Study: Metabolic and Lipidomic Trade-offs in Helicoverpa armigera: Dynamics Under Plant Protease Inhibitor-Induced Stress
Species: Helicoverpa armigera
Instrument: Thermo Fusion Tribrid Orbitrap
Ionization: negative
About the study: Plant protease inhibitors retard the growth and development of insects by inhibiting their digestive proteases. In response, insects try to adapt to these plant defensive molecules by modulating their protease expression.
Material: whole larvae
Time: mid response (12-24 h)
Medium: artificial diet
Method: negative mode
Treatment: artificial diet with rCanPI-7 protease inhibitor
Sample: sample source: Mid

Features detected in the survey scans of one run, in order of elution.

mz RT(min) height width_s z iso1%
641.5131 11.67 4.3e4 7 1 30
696.4902 11.67 4.1e4 11 1 40
763.5537 11.67 3.2e4 18 1 71
676.5228 11.67 2.9e4 9 1 44
651.4785 11.67 2.9e4 9 - -
664.4195 11.67 2.8e4 13 - -
773.5418 11.67 2.8e4 11 - -
621.5230 11.67 2.3e4 11 - -
584.4844 11.67 2.0e4 9 - -
590.4947 11.67 1.7e4 9 - -
872.5017 11.67 1.7e4 14 1 53
660.5370 11.67 1.7e4 11 - -
830.6867 11.67 1.5e4 7 - -
762.5684 11.67 1.5e4 12 - -
894.4920 11.67 1.1e4 11 - -
801.5773 11.67 1.0e4 7 - -
570.4684 11.67 1.0e4 9 - -
836.5438 11.70 8.8e4 16 1 50
601.5180 11.70 7.5e4 7 - -
717.5561 11.70 6.3e4 16 - -
946.5040 11.70 5.5e4 13 1 45
800.5029 11.70 5.3e4 14 1 49
607.5324 11.70 4.0e4 21 - -
909.5577 11.70 3.0e4 20 1 45
828.6256 11.70 2.9e4 11 - -
858.5881 11.70 2.5e4 13 - -
803.6107 11.70 2.1e4 9 - -
806.5476 11.70 1.9e4 18 1 49
792.5358 11.70 1.8e4 11 - -
1099.0021 11.70 1.7e4 7 - -
768.5996 11.70 1.3e4 7 - -
904.5308 11.70 1.3e4 16 1 56
650.5381 11.70 1.3e4 23 - -
868.4901 11.70 1.2e4 13 - -
1014.4937 11.70 1.2e4 7 - -
629.5143 11.70 9.4e3 11 - -
571.4999 11.73 3.9e4 5 - -
714.5472 11.73 3.7e4 13 1 41
812.5806 11.73 2.7e4 22 - -
827.5935 11.73 2.4e4 13 - -
861.5947 11.73 2.3e4 11 1 60
952.5530 11.73 2.1e4 9 1 57
882.5929 11.73 2.0e4 14 1 50
614.5388 11.76 9.2e4 13 1 43
763.6007 11.76 7.5e4 13 1 56
616.5100 11.76 6.1e4 13 1 46
598.4987 11.76 3.3e4 18 - -
586.4993 11.76 2.4e4 9 - -
798.5323 11.76 2.3e4 14 1 48
846.5489 11.79 3.5e4 11 1 48
804.5236 11.79 3.5e4 16 1 41
786.6117 11.79 3.3e4 13 - -
1008.5415 11.79 2.6e4 11 1 46
691.3032 11.79 1.8e4 16 1 57
794.5741 11.79 1.7e4 13 1 57
670.5657 11.79 1.4e4 18 - -
732.5755 11.82 3.6e4 23 - -
798.6154 11.82 3.3e4 14 1 43
201.1446 11.82 2.9e4 16 - -
862.5392 11.82 2.6e4 9 - -
813.5871 11.82 1.3e4 23 - -
201.1476 11.82 1.3e4 16 - -
201.3944 11.82 1.2e4 14 - -
1099.2748 11.82 1.0e4 7 - -
782.5720 11.82 9.7e3 27 - -
888.5363 11.82 9.6e3 16 - -
580.5332 11.85 5.1e4 13 - -
885.5970 11.85 4.8e4 20 1 56
694.5271 11.85 2.8e4 13 1 49
804.6375 11.85 2.5e4 18 - -
797.8473 11.85 1.5e4 11 - -
811.4007 11.85 1.4e4 13 - -
592.5331 11.85 1.3e4 9 - -
706.5270 11.85 1.2e4 9 - -
600.4953 11.85 1.2e4 14 - -
775.5592 11.88 9.3e4 16 1 45
775.5680 11.88 8.7e4 11 - -
713.5632 11.88 5.4e4 18 1 43
824.5483 11.88 3.7e4 20 1 55
873.5960 11.88 2.9e4 16 1 47
820.6204 11.88 2.3e4 14 - -
1159.7232 11.88 2.2e4 25 1 64
833.5543 11.88 2.0e4 9 - -
197.4737 11.88 1.3e4 9 - -
769.2277 11.88 1.2e4 11 - -
562.5214 11.88 1.2e4 9 - -
884.6078 11.88 1.1e4 18 - -
859.5595 11.88 1.0e4 14 - -
804.6498 11.91 1.7e4 13 - -
701.5157 11.91 1.5e4 20 - -
676.5154 11.91 1.2e4 13 - -
439.4170 11.91 1.1e4 11 - -
200.5990 11.94 1.6e4 20 - -
605.5170 11.94 1.3e4 36 - -
204.3590 11.94 1.2e4 18 - -
838.5965 11.94 1.1e4 13 1 69
860.6486 11.94 9.4e3 9 - -
702.5468 11.97 8.0e4 16 1 45
828.6274 11.97 6.3e4 14 1 47
862.5194 11.97 5.5e4 36 1 66
